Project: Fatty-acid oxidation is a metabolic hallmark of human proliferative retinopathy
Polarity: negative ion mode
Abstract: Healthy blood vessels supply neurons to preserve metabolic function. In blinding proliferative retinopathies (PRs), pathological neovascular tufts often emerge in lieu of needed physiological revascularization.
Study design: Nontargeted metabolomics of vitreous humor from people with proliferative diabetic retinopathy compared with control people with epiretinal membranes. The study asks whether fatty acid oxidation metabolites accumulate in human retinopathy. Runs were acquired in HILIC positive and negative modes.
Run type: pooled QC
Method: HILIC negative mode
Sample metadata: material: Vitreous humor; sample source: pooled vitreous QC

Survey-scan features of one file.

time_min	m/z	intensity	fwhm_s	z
14.42	175.035	1.6e5	8	-
14.44	172.951	3.2e5	8	-
14.45	108.996	8.7e5	4	-
14.46	175.036	1.3e5	9	-
14.47	136.991	3.1e5	13	-
14.48	265.148	5.2e5	5	-
14.48	199.170	1.4e5	15	-
14.49	277.184	1.5e5	7	-
14.50	76.970	1.4e6	1	-
14.51	337.206	1.7e5	4	1
14.51	76.970	1.2e6	2	-
14.52	172.951	3.1e5	4	1
14.52	175.035	1.5e5	7	-
14.53	86.000	4.7e5	7	-
14.53	274.060	4.7e5	69	-
14.53	172.951	2.5e5	4	-
14.53	497.276	1.5e5	41	-
14.54	311.169	3.1e5	7	1
14.57	76.970	1.3e6	4	-
14.57	108.996	9.0e5	6	-
14.57	325.185	2.9e5	7	1
14.59	227.202	8.3e5	6	1
14.59	293.179	4.8e5	4	1
14.59	172.952	2.9e5	5	-
14.59	253.217	1.4e5	6	-
14.59	76.970	1.4e6	2	-
14.59	319.232	2.2e5	15	1
14.59	212.066	2.2e5	14	-
14.59	192.070	1.7e5	50	-
14.59	307.195	1.5e5	4	-
14.60	305.216	3.6e5	8	1
14.60	339.200	3.1e5	6	-
14.62	76.970	1.3e6	4	-
14.63	212.065	2.1e5	7	-
14.63	172.951	2.8e5	10	-
14.63	108.996	8.6e5	6	-
14.63	241.217	1.7e5	8	-
14.64	175.050	1.6e5	30	-
14.67	86.000	5.3e5	5	-
14.67	250.145	2.8e5	5	1
14.67	136.991	2.6e5	7	-
14.67	175.035	1.4e5	12	-
14.68	76.970	1.1e6	3	-
14.68	281.249	4.0e5	5	1
14.69	86.000	5.3e5	2	-
14.71	172.951	2.5e5	5	-
14.71	212.067	1.3e5	7	-
14.72	177.040	7.4e5	39	-
14.72	175.051	1.7e5	33	-
14.72	105.019	2.9e5	2	-
14.74	172.951	2.3e5	4	-
14.75	76.970	7.6e5	2	-
14.77	172.951	2.4e5	5	-
14.78	105.019	2.9e5	7	-
14.78	121.030	2.0e5	72	-
14.79	283.264	1.4e6	8	1
14.79	115.040	1.7e5	9	-
14.80	116.072	1.5e5	41	-
14.80	103.040	1.5e5	19	-
14.81	172.951	2.2e5	6	-
14.83	177.040	6.6e5	10	-
14.83	90.028	1.3e5	12	-
14.83	115.040	1.6e5	9	-
14.87	86.000	6.9e5	11	-
14.90	76.970	7.9e5	3	-
14.90	172.951	2.4e5	7	-
14.91	156.013	9.4e5	89	-
14.92	211.065	4.0e5	90	-
14.92	172.951	2.6e5	9	-
14.93	108.996	7.7e5	1	-
14.94	86.000	7.3e5	6	-
14.95	76.970	9.2e5	2	-
14.98	76.970	9.9e5	2	-
14.99	172.951	2.3e5	11	-
15.01	172.952	2.4e5	3	-
15.04	286.105	1.4e5	57	-
15.05	212.083	3.0e5	9	-
15.05	105.989	2.7e5	58	-
15.05	105.019	2.6e5	4	-
15.07	86.000	6.2e5	2	-
15.08	89.024	1.5e6	2	-
15.10	175.035	1.6e5	21	-
15.11	86.000	6.2e5	3	-
15.11	175.037	1.5e5	7	-
15.12	76.970	1.7e6	1	-
15.15	89.024	1.6e6	7	-
15.18	177.040	7.8e5	19	-
15.18	254.020	1.3e5	11	-
15.19	95.980	4.2e5	15	-
15.19	212.061	1.7e5	9	-
15.20	86.000	5.5e5	2	-
15.22	175.035	1.7e5	9	-
15.22	86.000	5.7e5	1	-
15.22	172.951	2.1e5	7	-
15.23	123.012	5.4e5	6	-
15.23	90.986	7.4e5	8	-
15.23	172.966	2.5e5	20	-
15.24	214.082	2.7e5	11	-
15.24	172.951	2.0e5	8	-
15.24	175.051	1.9e5	14	-
15.24	172.952	2.4e5	2	-
15.27	89.025	1.3e6	1	-
15.28	89.024	1.4e6	3	-
15.28	90.986	8.5e5	3	-
15.28	86.000	5.6e5	6	-
15.29	212.062	1.8e5	5	-
15.30	95.980	4.1e5	6	-
15.30	172.952	1.8e5	2	-
15.31	96.977	2.8e5	35	-
15.31	78.967	1.4e5	2	-
15.32	90.986	9.8e5	2	-
15.33	110.993	2.2e5	11	-
15.34	78.967	1.3e5	2	-
15.35	89.024	1.4e6	7	-
15.35	172.950	2.0e5	12	-
15.35	175.035	1.8e5	8	-
15.36	175.037	1.5e5	2	-
15.36	78.967	1.3e5	1	-
15.38	78.967	1.4e5	2	-
15.39	306.962	1.3e5	18	-
15.39	89.025	1.2e6	2	-
15.40	119.017	5.7e5	9	-
15.41	90.986	1.3e6	5	-
15.42	95.980	4.2e5	13	-
15.43	90.986	1.4e6	1	-
15.43	78.967	1.3e5	3	-
15.43	89.024	1.2e6	1	-
15.44	110.993	3.3e5	4	-
15.44	90.986	1.6e6	2	-
15.46	78.967	1.3e5	2	-
15.47	141.017	1.7e6	3	-
15.47	89.024	1.5e6	5	1
15.47	177.040	8.6e5	12	-
15.50	78.967	1.5e5	2	-
15.51	108.999	1.9e5	2	-
15.53	175.051	1.8e5	9	-
15.53	172.965	1.5e5	5	-
15.53	109.996	6.2e5	13	-
15.53	175.037	1.7e5	10	-
15.53	172.951	1.6e5	7	-
15.54	141.017	1.6e6	4	-
15.54	212.059	1.5e5	4	-
15.54	78.967	1.5e5	2	-
15.54	119.017	6.2e5	8	-
15.56	89.024	1.4e6	6	-
15.58	212.092	1.7e5	15	-
15.59	141.017	1.6e6	2	-
15.59	110.993	3.9e5	6	-
15.59	78.967	1.7e5	4	-
15.59	172.966	1.5e5	4	-
15.63	110.993	3.7e5	2	-
15.63	212.061	2.8e5	19	-
15.64	141.017	1.5e6	2	-
15.65	175.035	1.9e5	11	-
15.65	78.967	1.3e5	2	-
15.66	96.977	2.5e5	3	-
15.66	141.017	1.5e6	1	-
15.66	89.024	1.4e6	4	-
15.66	172.950	1.4e5	5	-
15.67	175.035	1.9e5	7	-
15.68	109.996	7.4e5	9	-
15.71	141.017	1.5e6	3	-
15.73	89.024	1.4e6	4	-
15.73	109.996	7.1e5	3	-
15.73	110.993	4.5e5	2	-
15.74	212.061	3.7e5	12	-
15.74	141.017	1.5e6	2	-
15.74	78.967	2.0e5	3	-
15.76	96.977	3.0e5	6	-
15.76	141.017	1.6e6	2	-
15.76	78.967	1.7e5	2	-
15.78	110.993	4.9e5	3	-
15.80	96.977	2.9e5	4	-
15.80	89.024	1.3e6	3	-
15.80	109.996	7.8e5	4	-
15.80	78.967	1.9e5	3	-
15.80	212.089	2.9e5	37	-
15.82	89.024	1.4e6	4	-
15.82	141.001	1.6e5	8	-
15.82	110.993	5.2e5	3	-
15.83	119.017	7.2e5	13	-
15.83	109.996	7.1e5	3	-
15.83	78.967	1.6e5	1	-
15.84	172.965	1.3e5	6	-
15.86	110.993	4.7e5	1	-
15.86	96.977	2.7e5	2	-
15.86	78.967	2.0e5	3	-
15.87	141.017	1.6e6	4	-
15.87	416.270	1.3e5	8	-
15.88	109.996	7.4e5	2	-
15.88	119.017	7.2e5	3	-
15.88	110.000	2.0e5	22	-
15.88	110.993	6.1e5	2	-
15.89	89.024	1.3e6	2	-
15.91	89.024	1.4e6	2	-
15.91	212.083	6.2e5	9	-
15.91	108.998	2.7e5	1	-
15.92	111.000	1.3e5	24	-
15.94	109.996	8.0e5	2	-
15.94	78.967	2.3e5	5	-
15.96	96.977	2.7e5	5	-
